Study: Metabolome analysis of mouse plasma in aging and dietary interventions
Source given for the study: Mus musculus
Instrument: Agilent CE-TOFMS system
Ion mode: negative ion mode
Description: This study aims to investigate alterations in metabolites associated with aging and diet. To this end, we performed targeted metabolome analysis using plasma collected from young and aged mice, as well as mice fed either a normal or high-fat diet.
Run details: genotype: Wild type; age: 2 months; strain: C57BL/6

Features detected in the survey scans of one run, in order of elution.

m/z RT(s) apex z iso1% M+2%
121.663 932 1.7e3 - - -
212.002 932 7.1e3 - - -
155.000 932 1.4e3 - - -
122.126 932 1.4e3 - - -
58.865 933 4.3e3 - - -
60.094 934 1.1e4 - - -
118.718 934 1.9e3 - - -
118.312 935 2.5e3 - - -
60.836 936 2.8e3 - - -
118.136 936 2.3e3 - - -
75.983 936 1.6e3 - - -
119.734 936 1.2e4 - - -
106.022 937 1.7e3 - - -
61.090 938 3.4e3 - - -
120.869 938 3.0e3 - - -
61.500 938 1.9e3 - - -
120.927 938 3.1e3 - - -
60.818 938 3.1e3 - - -
92.515 938 1.6e3 - - -
155.004 938 1.5e3 - - -
62.028 939 2.4e3 - - -
61.300 939 2.2e3 - - -
58.968 940 4.6e3 - - -
91.035 940 1.8e3 - - -
77.023 940 1.6e3 - - -
106.026 940 1.5e3 - - -
60.185 940 7.1e3 - - -
60.918 940 2.7e3 - - -
118.928 940 2.0e3 - - -
61.373 941 2.1e3 - - -
60.342 942 5.4e3 - - -
60.900 942 2.7e3 - - -
92.471 942 1.6e3 - - -
60.225 942 6.5e3 - - -
61.646 942 1.7e3 - - -
89.025 942 1.6e3 - - -
119.732 944 1.2e4 - - -
58.736 944 4.6e3 - - -
121.259 944 2.4e3 - - -
61.738 944 1.5e3 - - -
118.768 944 1.8e3 - - -
121.702 944 1.7e3 - - -
92.398 945 2.1e3 - - -
696.036 945 1.4e3 - - -
58.972 946 4.8e3 - - -
60.166 946 7.1e3 - - -
58.915 946 4.2e3 - - -
59.983 947 1.3e4 - - -
59.914 947 8.6e3 - - -
60.532 948 4.1e3 - - -
61.090 948 3.4e3 - - -
60.093 948 1.1e4 - - -
61.241 948 2.3e3 - - -
58.874 949 4.4e3 - - -
121.471 949 2.0e3 - - -
89.021 949 1.7e3 - - -
123.994 950 1.9e3 - - -
118.965 950 1.8e3 - - -
135.028 950 6.8e3 - - -
60.167 952 7.2e3 - - -
60.900 952 2.8e3 - - -
123.991 953 1.8e3 - - -
144.991 953 1.5e3 - - -
58.639 954 4.1e3 - - -
61.532 954 1.9e3 - - -
696.034 955 1.4e3 - - -
59.983 956 1.3e4 - - -
77.995 958 2.5e3 - - -
123.994 958 2.2e3 - - -
89.025 958 1.5e3 - - -
61.591 959 1.7e3 - - -
61.090 960 3.2e3 - - -
117.055 960 2.0e3 - - -
60.510 960 4.4e3 - - -
60.618 960 4.0e3 - - -
77.025 960 1.6e3 - - -
60.859 962 2.9e3 - - -
60.936 962 2.6e3 - - -
118.959 962 1.9e3 - - -
121.881 962 1.5e3 - - -
121.624 963 1.9e3 - - -
119.969 964 7.6e3 - - -
60.166 964 7.1e3 - - -
118.794 964 1.8e3 - - -
58.758 965 4.3e3 - - -
61.792 965 1.7e3 - - -
137.048 965 1.5e3 - - -
194.984 965 1.5e3 - - -
120.173 966 8.8e3 - - -
60.239 966 6.4e3 - - -
121.458 966 2.0e3 - - -
92.133 966 7.6e3 1 11 -
58.638 966 4.0e3 - - -
77.993 966 2.7e3 - - -
134.044 966 2.7e3 - - -
77.023 966 1.6e3 - - -
120.191 967 8.1e3 - - -
94.015 967 3.7e3 - - -
61.345 967 2.2e3 - - -
61.327 967 2.2e3 - - -
121.702 967 1.7e3 - - -
60.093 968 1.1e4 - - -
60.184 968 7.4e3 - - -
118.243 968 2.3e3 - - -
123.990 968 2.0e3 - - -
60.791 969 3.0e3 - - -
155.004 969 1.4e3 - - -
120.965 970 2.6e3 - - -
118.299 970 2.2e3 - - -
137.044 970 1.5e3 - - -
59.959 972 7.8e3 - - -
121.311 972 2.3e3 - - -
60.121 972 9.6e3 - - -
60.845 973 2.9e3 - - -
118.927 973 2.0e3 - - -
120.173 974 8.3e3 - - -
60.754 974 3.1e3 - - -
118.851 974 1.8e3 - - -
121.965 975 1.4e3 - - -
61.218 976 2.4e3 - - -
121.702 976 1.7e3 - - -
121.432 977 1.9e3 - - -
163.027 978 2.2e3 - - -
92.241 979 2.9e3 - - -
121.330 979 2.2e3 - - -
137.044 979 1.5e3 - - -
61.468 980 2.0e3 - - -
194.989 980 1.6e3 - - -
167.019 980 3.0e3 - - -
118.921 980 1.9e3 - - -
119.690 981 1.4e4 - - -
60.320 981 5.6e3 - - -
179.015 982 3.4e3 - - -
121.149 982 3.0e3 - - -
92.347 982 2.1e3 - - -
58.883 983 4.4e3 - - -
118.629 983 1.9e3 - - -
118.692 983 1.9e3 - - -
61.578 983 1.8e3 - - -
60.257 984 6.4e3 - - -
134.044 984 2.3e3 - - -
59.979 984 1.3e4 - - -
92.162 984 4.2e3 - - -
59.815 985 1.0e4 - - -
92.133 985 7.8e3 - - -
58.941 985 5.1e3 - - -
121.407 985 2.1e3 - - -
61.848 985 1.6e3 - - -
121.842 985 1.5e3 - - -
58.967 986 4.9e3 - - -
123.986 986 1.6e3 - - -
60.148 987 7.9e3 - - -
59.725 988 1.2e4 - - -
60.207 988 6.6e3 - - -
61.911 988 1.4e3 - - -
92.191 988 3.5e3 - - -
61.090 988 3.5e3 - - -
62.024 988 2.4e3 - - -
118.452 988 2.0e3 - - -
106.022 988 1.9e3 - - -
61.263 989 2.4e3 - - -
61.299 989 2.3e3 - - -
134.047 989 2.2e3 - - -
89.021 989 1.6e3 - - -
96.969 989 1.4e3 - - -
58.732 990 4.5e3 - - -
118.927 990 2.2e3 - - -
61.400 991 2.0e3 - - -
120.843 992 3.0e3 - - -
60.845 992 3.0e3 - - -
121.535 994 1.8e3 - - -
61.856 994 1.5e3 - - -
60.700 994 3.3e3 - - -
121.907 994 1.4e3 - - -
61.765 995 1.6e3 - - -
62.076 995 1.5e3 - - -
96.973 995 1.4e3 - - -
58.785 996 4.4e3 - - -
120.805 996 3.2e3 - - -
60.089 997 1.1e4 - - -
61.710 997 1.7e3 - - -
59.725 998 1.2e4 - - -
120.683 998 3.6e3 - - -
61.391 998 2.0e3 - - -
121.676 999 1.6e3 - - -
146.044 1000 3.6e3 - - -
118.223 1000 2.3e3 - - -
61.291 1000 2.2e3 - - -
118.470 1000 2.1e3 - - -
118.553 1000 2.0e3 - - -
149.055 1000 1.7e3 - - -
61.728 1000 1.7e3 - - -
121.933 1000 1.5e3 - - -
60.121 1001 9.4e3 - - -
120.173 1001 8.3e3 - - -
92.134 1001 7.3e3 - - -
61.322 1001 2.2e3 - - -
121.759 1001 1.6e3 - - -
120.435 1002 4.7e3 - - -
106.022 1002 1.6e3 - - -
